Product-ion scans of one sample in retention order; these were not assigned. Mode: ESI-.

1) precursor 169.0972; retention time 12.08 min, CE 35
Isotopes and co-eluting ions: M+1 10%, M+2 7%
{"productMz": [169.097, 125.096, 71.012, 58.910], "RelativeIntensity": [100, 7, 6, 3]}

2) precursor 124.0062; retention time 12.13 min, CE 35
{"productMz": [124.006, 108.895, 79.956, 76.102], "RelativeIntensity": [100, 11, 28, 11]}

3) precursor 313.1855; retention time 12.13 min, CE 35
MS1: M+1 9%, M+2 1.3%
{"productMz": [145.097], "RelativeIntensity": [100]}

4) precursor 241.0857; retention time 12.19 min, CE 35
{"productMz": [225.025, 214.911, 210.052, 145.097, 99.941, 96.968, 78.958, 67.085, 64.932], "RelativeIntensity": [9, 7, 4, 100, 4, 13, 13, 4, 3]}

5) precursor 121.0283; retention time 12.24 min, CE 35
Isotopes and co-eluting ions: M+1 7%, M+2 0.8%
{"productMz": [121.028, 94.992, 93.033, 90.111, 68.072, 67.955], "RelativeIntensity": [100, 55, 12, 4, 4, 4]}

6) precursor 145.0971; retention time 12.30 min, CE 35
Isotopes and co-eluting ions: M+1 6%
{"productMz": [145.097, 109.068, 101.059, 100.984, 100.924, 99.092, 83.049, 60.992, 56.994], "RelativeIntensity": [100, 1, 1, 2, 1, 1, 1, 1, 7]}

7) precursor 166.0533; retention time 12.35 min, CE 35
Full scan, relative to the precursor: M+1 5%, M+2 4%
{"productMz": [166.053, 80.964, 79.956], "RelativeIntensity": [100, 3, 33]}

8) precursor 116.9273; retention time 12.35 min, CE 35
{"productMz": [116.927, 99.924, 74.992, 73.028, 72.968, 60.992], "RelativeIntensity": [100, 17, 1, 3, 2, 5]}

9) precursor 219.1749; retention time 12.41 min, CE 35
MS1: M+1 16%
{"productMz": [219.175, 215.035], "RelativeIntensity": [100, 1]}

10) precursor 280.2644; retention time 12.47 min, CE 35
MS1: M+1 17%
{"productMz": [280.263, 258.903, 239.791, 89.112, 67.884, 58.028], "RelativeIntensity": [100, 13, 12, 11, 11, 96]}

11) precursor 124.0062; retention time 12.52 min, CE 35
{"productMz": [124.006, 88.962, 79.956], "RelativeIntensity": [100, 18, 29]}

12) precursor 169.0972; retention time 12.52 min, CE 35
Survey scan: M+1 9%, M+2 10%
{"productMz": [169.098, 150.937, 139.998, 125.096, 71.013], "RelativeIntensity": [100, 9, 6, 15, 9]}

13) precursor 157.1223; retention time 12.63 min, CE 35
{"productMz": [157.122, 113.060, 90.970, 78.958, 74.993], "RelativeIntensity": [44, 3, 100, 3, 3]}

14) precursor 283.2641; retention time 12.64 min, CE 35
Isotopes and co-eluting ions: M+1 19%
{"productMz": [283.264, 73.969], "RelativeIntensity": [100, 2]}

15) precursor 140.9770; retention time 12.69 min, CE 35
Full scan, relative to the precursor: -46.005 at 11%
{"productMz": [74.992, 56.994], "RelativeIntensity": [100, 5]}

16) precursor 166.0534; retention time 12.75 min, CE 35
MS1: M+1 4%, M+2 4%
{"productMz": [166.053, 80.964, 79.956], "RelativeIntensity": [100, 3, 36]}

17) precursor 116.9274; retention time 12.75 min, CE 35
{"productMz": [116.927, 99.924, 90.970, 74.992, 73.028, 72.968, 60.992], "RelativeIntensity": [100, 18, 1, 1, 3, 3, 8]}

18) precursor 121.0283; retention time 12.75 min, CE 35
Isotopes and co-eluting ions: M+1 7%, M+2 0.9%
{"productMz": [121.028, 105.048, 94.992, 93.034], "RelativeIntensity": [100, 5, 67, 13]}

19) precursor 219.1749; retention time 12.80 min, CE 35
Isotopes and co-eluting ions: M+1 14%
{"productMz": [219.264, 219.212, 219.175, 219.151, 219.140, 219.099], "RelativeIntensity": [1, 1, 100, 1, 1, 1]}

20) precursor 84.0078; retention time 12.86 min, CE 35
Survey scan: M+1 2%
{"productMz": [76.060, 72.836, 71.481, 52.953], "RelativeIntensity": [100, 99, 98, 94]}

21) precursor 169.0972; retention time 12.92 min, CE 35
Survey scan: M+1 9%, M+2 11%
{"productMz": [169.097, 161.158, 125.096, 94.992, 83.994, 78.958, 71.013, 60.015, 52.921], "RelativeIntensity": [100, 5, 11, 10, 5, 7, 9, 5, 5]}

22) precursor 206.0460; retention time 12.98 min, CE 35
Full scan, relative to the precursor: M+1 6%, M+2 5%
{"productMz": [166.053, 79.956], "RelativeIntensity": [100, 7]}

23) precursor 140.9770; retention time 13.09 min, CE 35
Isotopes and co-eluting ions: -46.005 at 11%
{"productMz": [91.244, 74.992], "RelativeIntensity": [4, 100]}

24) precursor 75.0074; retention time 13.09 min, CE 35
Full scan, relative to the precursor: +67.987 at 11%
{"productMz": [75.007, 72.992, 65.715, 64.859, 63.747, 60.357, 53.883, 51.345], "RelativeIntensity": [100, 7, 2, 2, 2, 2, 2, 2]}

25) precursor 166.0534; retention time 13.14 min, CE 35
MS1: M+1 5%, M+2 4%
{"productMz": [166.053, 80.964, 79.956], "RelativeIntensity": [100, 3, 34]}

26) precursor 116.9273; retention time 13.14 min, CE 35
{"productMz": [116.927, 99.924, 90.970, 74.992, 73.028, 72.968, 60.992], "RelativeIntensity": [100, 17, 1, 1, 4, 5, 11]}

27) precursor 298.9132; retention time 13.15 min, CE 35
{"productMz": [298.914, 280.903, 232.923, 214.913, 214.776, 56.987], "RelativeIntensity": [20, 100, 11, 23, 4, 4]}

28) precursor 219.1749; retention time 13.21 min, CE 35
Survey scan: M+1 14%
{"productMz": [219.272, 219.249, 219.221, 219.175, 219.139, 219.091], "RelativeIntensity": [1, 1, 1, 100, 1, 1]}

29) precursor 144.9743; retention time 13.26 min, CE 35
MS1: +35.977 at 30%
{"productMz": [101.059, 100.984, 83.049, 77.101, 60.992, 56.994], "RelativeIntensity": [12, 17, 7, 5, 17, 100]}

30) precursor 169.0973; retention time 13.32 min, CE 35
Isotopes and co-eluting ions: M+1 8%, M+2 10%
{"productMz": [169.097, 150.938, 130.916, 125.096, 74.992], "RelativeIntensity": [100, 9, 7, 7, 5]}

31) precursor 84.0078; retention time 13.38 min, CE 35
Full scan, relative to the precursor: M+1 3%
{"productMz": [68.342, 62.414, 60.480, 56.855], "RelativeIntensity": [100, 85, 92, 89]}

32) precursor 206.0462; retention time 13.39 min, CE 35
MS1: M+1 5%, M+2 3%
{"productMz": [166.053, 79.956], "RelativeIntensity": [100, 7]}

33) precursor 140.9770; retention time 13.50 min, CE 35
{"productMz": [74.992, 56.994], "RelativeIntensity": [100, 5]}

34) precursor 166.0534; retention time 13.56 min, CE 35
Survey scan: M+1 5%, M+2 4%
{"productMz": [166.053, 80.964, 79.956], "RelativeIntensity": [100, 3, 35]}

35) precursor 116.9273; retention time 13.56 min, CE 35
{"productMz": [116.927, 99.924, 99.007, 97.858, 90.970, 74.992, 73.028, 72.968, 71.013, 60.992], "RelativeIntensity": [100, 16, 1, 1, 2, 3, 7, 7, 1, 19]}

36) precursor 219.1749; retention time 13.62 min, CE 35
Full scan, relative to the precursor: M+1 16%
{"productMz": [219.250, 219.175, 219.132, 219.091], "RelativeIntensity": [1, 100, 1, 1]}

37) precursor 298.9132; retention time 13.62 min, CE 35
{"productMz": [298.914, 280.903, 280.873, 232.924, 214.913, 185.184, 127.869, 116.094], "RelativeIntensity": [23, 100, 8, 12, 20, 6, 5, 6]}

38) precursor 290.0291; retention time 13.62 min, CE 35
{"productMz": [180.108, 166.053, 116.770, 103.049, 99.594, 91.243, 87.618, 74.168, 73.382, 50.804], "RelativeIntensity": [7, 100, 8, 6, 6, 8, 6, 6, 6, 6]}

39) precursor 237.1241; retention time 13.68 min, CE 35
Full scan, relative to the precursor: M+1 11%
{"productMz": [237.124, 218.911, 200.900, 193.134, 166.053, 78.958, 59.012], "RelativeIntensity": [100, 9, 6, 12, 25, 9, 6]}

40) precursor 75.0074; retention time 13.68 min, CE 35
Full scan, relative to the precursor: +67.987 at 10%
{"productMz": [75.007, 73.028, 72.992, 68.644, 63.141, 57.420, 57.125, 52.149, 51.535], "RelativeIntensity": [100, 3, 6, 2, 2, 2, 3, 2, 2]}

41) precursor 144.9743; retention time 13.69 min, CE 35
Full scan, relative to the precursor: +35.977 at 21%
{"productMz": [101.059, 100.984, 83.049, 60.992, 56.994], "RelativeIntensity": [11, 17, 10, 14, 100]}

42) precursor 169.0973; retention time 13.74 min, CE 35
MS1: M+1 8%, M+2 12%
{"productMz": [169.097, 158.819, 150.937, 125.096, 71.013], "RelativeIntensity": [100, 6, 15, 19, 10]}

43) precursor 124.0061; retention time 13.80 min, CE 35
{"productMz": [124.006, 99.098], "RelativeIntensity": [100, 21]}

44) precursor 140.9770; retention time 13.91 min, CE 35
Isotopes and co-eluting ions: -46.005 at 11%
{"productMz": [74.992, 56.995], "RelativeIntensity": [100, 4]}

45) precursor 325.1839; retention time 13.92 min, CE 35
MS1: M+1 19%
{"productMz": [325.184, 302.871, 209.809, 183.011, 141.969, 129.155, 117.857], "RelativeIntensity": [100, 7, 5, 10, 5, 6, 6]}

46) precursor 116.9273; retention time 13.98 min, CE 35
{"productMz": [116.927, 99.924, 90.970, 74.992, 73.028, 72.968, 60.992, 59.013], "RelativeIntensity": [100, 15, 1, 3, 6, 7, 20, 1]}

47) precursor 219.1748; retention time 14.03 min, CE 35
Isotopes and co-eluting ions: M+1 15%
{"productMz": [219.175, 78.958], "RelativeIntensity": [100, 1]}

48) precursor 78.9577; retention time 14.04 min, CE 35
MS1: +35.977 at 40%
{"productMz": [78.958, 59.780], "RelativeIntensity": [100, 1]}

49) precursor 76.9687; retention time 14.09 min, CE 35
{"productMz": [76.969, 72.781, 66.848, 59.984, 58.970, 50.077], "RelativeIntensity": [100, 1, 2, 2, 1, 1]}

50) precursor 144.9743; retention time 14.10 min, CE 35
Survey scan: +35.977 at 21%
{"productMz": [101.059, 100.984, 83.049, 60.992, 56.994], "RelativeIntensity": [10, 18, 9, 11, 100]}

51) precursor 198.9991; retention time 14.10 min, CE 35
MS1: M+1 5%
{"productMz": [176.942, 154.958, 146.986, 128.996, 78.958, 68.994, 58.993], "RelativeIntensity": [3, 6, 14, 100, 4, 29, 23]}

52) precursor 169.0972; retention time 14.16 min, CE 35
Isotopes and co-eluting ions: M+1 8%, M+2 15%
{"productMz": [169.097, 150.937, 125.096], "RelativeIntensity": [100, 15, 14]}

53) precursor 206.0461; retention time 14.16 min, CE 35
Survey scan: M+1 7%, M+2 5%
{"productMz": [166.053, 79.956], "RelativeIntensity": [100, 8]}

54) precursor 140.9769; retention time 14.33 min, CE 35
{"productMz": [74.992, 56.995], "RelativeIntensity": [100, 5]}

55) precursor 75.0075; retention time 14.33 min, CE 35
{"productMz": [75.007, 72.992, 66.677, 65.194, 64.910, 61.830, 58.318], "RelativeIntensity": [100, 5, 2, 2, 2, 2, 2]}

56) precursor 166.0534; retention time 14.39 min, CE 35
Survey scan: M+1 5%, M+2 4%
{"productMz": [166.053, 80.964, 79.956], "RelativeIntensity": [100, 3, 34]}

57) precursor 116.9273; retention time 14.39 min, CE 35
{"productMz": [116.927, 99.925, 90.970, 74.992, 73.028, 72.968, 60.992], "RelativeIntensity": [100, 16, 3, 3, 10, 9, 25]}

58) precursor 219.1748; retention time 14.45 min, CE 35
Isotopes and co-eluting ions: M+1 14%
{"productMz": [219.271, 219.211, 219.175, 219.129, 219.089], "RelativeIntensity": [1, 1, 100, 1, 1]}

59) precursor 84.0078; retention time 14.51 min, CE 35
{"productMz": [77.924, 61.053, 56.695], "RelativeIntensity": [100, 99, 85]}

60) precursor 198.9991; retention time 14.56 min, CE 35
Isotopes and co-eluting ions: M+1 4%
{"productMz": [154.959, 146.986, 128.996, 78.958, 68.994, 58.993], "RelativeIntensity": [8, 13, 100, 3, 24, 22]}

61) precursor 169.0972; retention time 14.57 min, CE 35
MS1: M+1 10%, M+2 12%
{"productMz": [169.097, 150.937, 125.096, 94.991, 71.012], "RelativeIntensity": [100, 8, 8, 6, 8]}

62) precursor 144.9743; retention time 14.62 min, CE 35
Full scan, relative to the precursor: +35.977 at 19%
{"productMz": [101.059, 100.984, 83.049, 60.992, 56.994, 55.034], "RelativeIntensity": [11, 24, 8, 12, 100, 3]}

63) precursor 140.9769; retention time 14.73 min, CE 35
{"productMz": [74.992, 56.995], "RelativeIntensity": [100, 8]}

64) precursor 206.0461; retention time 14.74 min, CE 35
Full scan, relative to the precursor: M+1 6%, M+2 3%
{"productMz": [166.053, 79.956], "RelativeIntensity": [100, 8]}

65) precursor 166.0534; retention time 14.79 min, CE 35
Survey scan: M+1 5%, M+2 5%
{"productMz": [166.053, 80.964, 79.956], "RelativeIntensity": [100, 3, 35]}

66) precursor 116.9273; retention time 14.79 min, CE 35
{"productMz": [116.927, 99.924, 90.970, 74.992, 73.028, 72.968, 60.992, 59.012], "RelativeIntensity": [100, 19, 4, 2, 13, 15, 40, 1]}

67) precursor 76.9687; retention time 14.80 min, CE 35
{"productMz": [76.969, 74.329, 74.311, 72.956, 69.195, 57.056, 55.760, 53.459], "RelativeIntensity": [100, 1, 2, 2, 2, 1, 1, 1]}

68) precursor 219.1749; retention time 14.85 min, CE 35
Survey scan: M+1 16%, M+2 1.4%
{"productMz": [219.175, 78.958], "RelativeIntensity": [100, 1]}

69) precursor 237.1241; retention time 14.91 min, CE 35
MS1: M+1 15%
{"productMz": [237.124, 218.910, 193.134, 166.053, 165.873, 157.123, 142.070, 78.958, 61.028, 59.012], "RelativeIntensity": [100, 8, 16, 30, 4, 3, 4, 5, 7, 5]}

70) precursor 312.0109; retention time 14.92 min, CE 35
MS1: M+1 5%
{"productMz": [215.045, 211.162, 166.053, 79.956], "RelativeIntensity": [3, 3, 100, 4]}

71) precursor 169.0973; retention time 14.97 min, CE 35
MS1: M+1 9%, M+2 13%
{"productMz": [169.098, 150.938, 125.096, 94.992, 71.012], "RelativeIntensity": [100, 8, 15, 8, 9]}

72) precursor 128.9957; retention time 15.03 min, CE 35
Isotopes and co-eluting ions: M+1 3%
{"productMz": [128.996, 85.028, 68.994, 58.993], "RelativeIntensity": [100, 8, 72, 84]}

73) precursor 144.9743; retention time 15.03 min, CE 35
{"productMz": [101.059, 100.984, 99.042, 60.992, 56.994], "RelativeIntensity": [6, 19, 3, 11, 100]}

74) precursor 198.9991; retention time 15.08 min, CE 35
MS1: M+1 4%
{"productMz": [176.941, 154.959, 146.986, 128.996, 68.994, 58.992], "RelativeIntensity": [4, 7, 15, 100, 27, 23]}

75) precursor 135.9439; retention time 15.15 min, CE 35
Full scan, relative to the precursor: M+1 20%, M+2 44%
{"productMz": [135.944, 115.452, 109.941, 100.607, 94.461, 92.163, 73.586, 52.834], "RelativeIntensity": [79, 10, 100, 11, 10, 10, 9, 9]}

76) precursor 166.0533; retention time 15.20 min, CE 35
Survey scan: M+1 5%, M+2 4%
{"productMz": [166.053, 80.964, 79.956], "RelativeIntensity": [100, 3, 33]}

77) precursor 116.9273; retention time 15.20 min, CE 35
{"productMz": [116.927, 99.924, 90.970, 73.028, 72.968, 60.992], "RelativeIntensity": [100, 17, 5, 18, 22, 64]}

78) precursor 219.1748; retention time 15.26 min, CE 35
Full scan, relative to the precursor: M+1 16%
{"productMz": [219.253, 219.211, 219.175, 219.129, 219.086], "RelativeIntensity": [1, 1, 100, 1, 1]}

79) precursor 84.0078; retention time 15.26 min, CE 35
{"productMz": [79.777, 69.131, 66.137, 62.456, 51.637], "RelativeIntensity": [88, 100, 80, 74, 86]}

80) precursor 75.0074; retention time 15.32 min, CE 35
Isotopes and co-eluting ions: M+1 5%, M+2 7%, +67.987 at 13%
{"productMz": [75.007, 72.992, 68.835, 62.232, 59.350, 57.126, 57.020], "RelativeIntensity": [100, 6, 2, 2, 3, 2, 2]}

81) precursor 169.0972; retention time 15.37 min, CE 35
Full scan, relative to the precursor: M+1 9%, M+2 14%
{"productMz": [169.097, 134.997, 71.012, 67.025], "RelativeIntensity": [100, 7, 13, 7]}

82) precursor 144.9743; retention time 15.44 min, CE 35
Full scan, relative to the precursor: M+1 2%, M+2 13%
{"productMz": [101.060, 100.984, 99.042, 83.049, 60.992, 56.994], "RelativeIntensity": [3, 16, 5, 3, 13, 100]}

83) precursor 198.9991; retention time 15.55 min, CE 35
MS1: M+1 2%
{"productMz": [154.958, 146.986, 128.996, 68.994, 58.993], "RelativeIntensity": [3, 17, 100, 23, 19]}

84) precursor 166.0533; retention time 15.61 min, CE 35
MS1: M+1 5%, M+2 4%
{"productMz": [166.053, 122.032, 80.964, 79.956], "RelativeIntensity": [100, 2, 3, 35]}

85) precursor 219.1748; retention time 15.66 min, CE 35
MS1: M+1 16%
{"productMz": [219.260, 219.219, 219.175, 219.140, 219.080], "RelativeIntensity": [1, 1, 100, 1, 1]}

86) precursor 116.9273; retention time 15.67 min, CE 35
{"productMz": [116.927, 99.924, 90.970, 73.028, 72.968, 71.990, 60.992], "RelativeIntensity": [100, 19, 2, 14, 17, 2, 51]}

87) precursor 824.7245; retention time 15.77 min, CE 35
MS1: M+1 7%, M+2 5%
{"productMz": [630.701, 612.796, 506.833, 244.255, 203.936, 188.938, 166.052], "RelativeIntensity": [24, 100, 48, 22, 23, 22, 23]}

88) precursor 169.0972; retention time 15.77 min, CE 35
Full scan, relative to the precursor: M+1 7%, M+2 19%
{"productMz": [169.097, 140.976, 125.096, 122.966, 102.959], "RelativeIntensity": [100, 8, 12, 9, 8]}

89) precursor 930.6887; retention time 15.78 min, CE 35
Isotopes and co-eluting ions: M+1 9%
{"productMz": [826.060, 824.718, 718.759, 711.053, 237.209, 221.892, 75.875], "RelativeIntensity": [59, 59, 100, 56, 44, 45, 47]}

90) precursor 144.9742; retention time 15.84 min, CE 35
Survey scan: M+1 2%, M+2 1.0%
{"productMz": [100.984, 60.992, 56.994], "RelativeIntensity": [17, 15, 100]}

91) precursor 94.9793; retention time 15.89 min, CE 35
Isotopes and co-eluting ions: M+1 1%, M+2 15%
{"productMz": [94.979, 76.969], "RelativeIntensity": [100, 100]}

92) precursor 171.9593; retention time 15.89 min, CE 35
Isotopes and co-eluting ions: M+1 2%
{"productMz": [114.506, 105.327, 91.245, 65.995, 58.352, 57.866], "RelativeIntensity": [18, 19, 31, 100, 14, 18]}

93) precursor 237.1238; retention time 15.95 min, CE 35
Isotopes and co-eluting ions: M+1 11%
{"productMz": [237.124, 222.153, 193.133, 166.053, 65.997, 60.056, 59.012], "RelativeIntensity": [100, 5, 12, 16, 4, 3, 10]}

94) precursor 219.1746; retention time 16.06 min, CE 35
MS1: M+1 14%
{"productMz": [219.260, 219.220, 219.175, 219.139, 219.131, 219.079], "RelativeIntensity": [1, 1, 100, 1, 1, 1]}

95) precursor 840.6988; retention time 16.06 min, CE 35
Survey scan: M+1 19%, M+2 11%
{"productMz": [810.159, 519.575, 377.005, 342.340, 247.138, 86.080], "RelativeIntensity": [100, 86, 77, 89, 88, 74]}

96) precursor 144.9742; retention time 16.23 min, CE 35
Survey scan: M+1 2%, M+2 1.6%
{"productMz": [100.984, 60.992, 56.994], "RelativeIntensity": [21, 14, 100]}

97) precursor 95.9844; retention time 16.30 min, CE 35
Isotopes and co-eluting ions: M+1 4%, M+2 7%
{"productMz": [77.968, 67.576, 65.166], "RelativeIntensity": [100, 3, 4]}

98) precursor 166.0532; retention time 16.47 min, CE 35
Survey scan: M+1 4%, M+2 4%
{"productMz": [166.053, 80.964, 79.956], "RelativeIntensity": [100, 3, 36]}

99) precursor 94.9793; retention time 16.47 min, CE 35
{"productMz": [94.979, 76.969], "RelativeIntensity": [88, 100]}

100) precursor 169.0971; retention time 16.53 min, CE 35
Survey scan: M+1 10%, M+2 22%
{"productMz": [169.097, 125.096, 75.049], "RelativeIntensity": [100, 21, 7]}

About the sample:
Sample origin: Mus musculus
Instrument: Thermo Q Exactive Orbitrap
Time: embryonic day 15
Material: fetal heart
Genotype: Akita diabetic dam
Health: diabetic pregnancy (hyperglycemic)
Treatment: 13C-glucose infusion of dam for 3 hours
Project: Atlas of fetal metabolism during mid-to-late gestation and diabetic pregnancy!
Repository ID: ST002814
